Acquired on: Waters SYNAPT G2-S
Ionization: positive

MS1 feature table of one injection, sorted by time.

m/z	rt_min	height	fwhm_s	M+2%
117.934	5.89	1.4e2	6	-
168.953	5.89	8.2e1	5	-
411.016	5.90	2.2e2	3	-
98.985	5.90	1.5e2	4	-
348.070	5.91	2.3e2	11	-
144.081	5.91	2.0e2	11	-
101.964	5.91	1.9e2	4	-
138.963	5.91	1.8e2	11	-
139.963	5.91	1.1e2	9	-
230.888	5.92	4.2e2	5	-
268.910	5.92	3.8e2	9	-
167.916	5.92	1.8e2	2	-
170.975	5.92	1.4e2	4	-
347.819	5.92	1.2e2	5	-
122.060	5.92	1.1e2	5	-
199.177	5.92	1.1e2	4	-
218.927	5.94	2.9e2	6	-
262.856	5.94	1.9e2	26	-
97.959	5.94	1.8e2	9	-
153.910	5.94	1.6e2	2	-
187.125	5.94	1.2e2	7	-
138.990	5.95	2.5e2	13	-
215.126	5.95	2.0e2	17	-
96.972	5.95	1.2e2	4	-
363.552	5.95	1.0e2	4	-
201.886	5.95	2.6e2	19	-
309.934	5.96	1.4e2	6	-
142.966	5.97	4.4e2	5	-
131.930	5.97	1.5e2	6	-
179.064	5.97	8.9e1	5	-
104.009	5.98	4.8e2	3	-
99.969	5.99	3.2e2	6	-
118.086	5.99	2.3e2	3	-
222.958	5.99	2.2e2	19	-
141.935	5.99	1.3e2	12	-
217.858	5.99	1.1e2	5	-
89.059	5.99	1.1e2	4	-
184.885	6.00	4.6e2	3	-
109.969	6.00	1.7e2	5	-
98.984	6.00	8.9e1	4	-
327.200	6.01	4.4e2	10	-
218.930	6.01	1.5e2	8	-
92.966	6.01	1.4e2	5	-
247.888	6.01	1.3e2	6	-
184.991	6.01	1.3e2	5	-
325.867	6.01	8.7e1	7	-
104.008	6.02	5.0e2	9	-
125.986	6.02	3.5e2	4	-
112.051	6.02	1.7e2	12	-
115.964	6.02	1.5e2	5	-
124.956	6.03	3.2e2	3	-
116.976	6.03	2.3e2	10	-
307.859	6.03	1.9e2	19	-
413.265	6.04	1.8e2	6	-
192.946	6.05	3.3e2	6	-
258.884	6.05	2.8e2	23	-
624.628	6.06	3.7e2	5	-
193.930	6.06	3.1e2	5	-
261.129	6.06	2.4e2	13	-
199.179	6.06	1.7e2	13	-
200.144	6.06	1.2e2	5	-
218.870	6.07	1.5e2	5	-
144.080	6.07	1.4e2	5	-
98.970	6.07	1.2e2	12	-
225.108	6.10	1.6e2	6	-
331.844	6.11	1.5e2	7	-
365.155	6.11	1.2e2	6	-
156.041	6.12	3.3e2	5	-
143.958	6.12	2.2e2	5	-
133.086	6.12	1.4e2	4	-
191.143	6.12	1.4e2	8	-
199.095	6.12	1.1e2	6	-
112.966	6.12	1.1e2	8	-
145.035	6.13	1.7e2	7	-
98.985	6.13	1.6e2	13	-
166.958	6.13	1.4e2	14	-
55.934	6.13	1.3e2	5	-
171.148	6.14	3.6e2	9	-
241.883	6.14	3.6e2	5	-
158.962	6.14	2.6e2	7	-
167.917	6.14	2.1e2	9	-
131.929	6.14	1.3e2	6	-
153.911	6.14	9.7e1	4	-
161.012	6.15	2.1e2	9	-
130.158	6.15	1.4e2	5	-
395.672	6.15	1.3e2	6	-
174.126	6.15	7.2e1	5	-
301.073	6.16	2.8e2	3	-
268.906	6.16	2.7e2	6	-
349.178	6.16	1.9e2	8	-
413.263	6.16	1.8e2	3	-
193.933	6.16	1.5e2	5	-
179.066	6.16	9.4e1	3	-
102.954	6.16	8.5e1	9	-
309.936	6.17	1.8e2	5	-
130.063	6.17	1.5e2	5	-
163.038	6.17	1.0e2	3	-
207.985	6.18	1.5e2	9	-
196.000	6.18	1.4e2	3	-
181.931	6.19	4.7e2	4	-
142.966	6.19	4.1e2	6	-
214.918	6.19	3.6e2	5	-
114.964	6.19	3.1e2	2	-
197.128	6.19	2.8e2	3	-
172.977	6.19	2.7e2	5	-
117.935	6.19	1.5e2	11	-
246.860	6.19	1.2e2	6	-
97.962	6.20	3.8e2	5	-
179.917	6.20	1.3e2	5	-
410.019	6.20	1.3e2	4	-
217.858	6.20	1.2e2	11	-
184.886	6.21	3.0e2	5	-
229.141	6.21	2.1e2	4	-
150.126	6.21	8.4e1	4	-
94.966	6.22	3.2e2	8	-
616.648	6.22	1.7e2	3	-
170.979	6.22	1.3e2	5	-
331.841	6.22	9.1e1	3	-
230.889	6.22	3.3e2	8	-
257.098	6.23	2.9e2	11	-
301.076	6.23	2.2e2	4	-
118.086	6.23	1.7e2	4	-
258.888	6.23	1.2e2	4	-
136.931	6.24	3.5e2	18	-
262.856	6.24	2.5e2	12	-
301.072	6.24	2.0e2	7	-
409.018	6.24	1.3e2	8	-
136.061	6.25	4.8e2	9	-
140.068	6.25	2.1e2	5	-
231.116	6.25	1.8e2	9	-
114.091	6.25	1.5e2	4	-
624.635	6.25	1.3e2	10	-
174.184	6.26	3.4e2	8	-
171.149	6.26	2.9e2	8	-
171.098	6.26	2.9e2	20	-
247.892	6.26	2.2e2	5	-
156.890	6.26	1.7e2	37	-
261.128	6.26	1.3e2	8	-
245.134	6.27	2.2e2	9	-
393.210	6.27	2.0e2	8	-
223.906	6.27	1.4e2	11	-
170.975	6.27	1.3e2	12	-
187.126	6.27	1.2e2	14	-
201.886	6.28	4.2e2	4	-
116.975	6.28	2.8e2	13	-
208.943	6.28	2.4e2	6	-
348.069	6.28	1.9e2	15	-
55.934	6.28	1.7e2	8	-
117.934	6.28	1.4e2	29	-
429.238	6.32	1.1e2	4	-
371.225	6.32	3.4e2	20	-
236.938	6.34	2.1e2	24	-
133.084	6.34	9.6e1	6	-
275.888	6.35	2.0e2	9	-
138.988	6.35	1.9e2	20	-
138.963	6.35	1.8e2	19	-
200.144	6.35	1.5e2	7	-
443.035	6.35	1.2e2	9	-
127.956	6.35	8.2e1	5	-
95.973	6.37	2.1e2	5	-
209.942	6.37	1.6e2	11	-
173.079	6.39	4.0e2	11	-
114.967	6.39	3.3e2	6	-
115.964	6.39	2.1e2	27	-
170.096	6.39	1.6e2	13	-
183.112	6.40	3.0e2	7	-
219.897	6.40	2.5e2	7	-
388.252	6.40	2.4e2	12	-
222.956	6.40	1.3e2	6	-
393.205	6.42	3.3e2	10	-
137.963	6.42	3.3e2	7	-
392.813	6.42	1.8e2	26	-
163.039	6.42	1.6e2	9	-
101.965	6.42	1.6e2	7	-
161.097	6.42	1.4e2	15	-
144.080	6.42	1.4e2	7	-
395.675	6.42	1.2e2	4	-
92.967	6.43	1.2e2	16	-
183.922	6.43	1.1e2	14	-
136.061	6.45	3.5e2	8	-
301.075	6.45	2.2e2	8	-
131.930	6.46	2.1e2	21	-
199.152	6.46	1.8e2	12	-
217.858	6.46	1.4e2	18	-
290.857	6.48	2.5e2	12	-
182.191	6.48	2.1e2	6	-
371.232	6.48	1.1e2	8	-
247.891	6.51	2.4e2	23	-
152.057	6.51	2.1e2	10	-
139.963	6.51	1.8e2	8	-
96.973	6.51	1.4e2	8	-
112.968	6.51	1.1e2	19	-
236.937	6.53	2.8e2	9	-
90.977	6.53	2.2e2	10	-
158.002	6.54	1.8e2	9	-
307.859	6.56	2.6e2	29	-
141.983	6.57	4.3e2	10	-
218.928	6.57	2.2e2	17	-
114.091	6.57	1.3e2	10	-
432.277	6.59	3.8e2	19	-
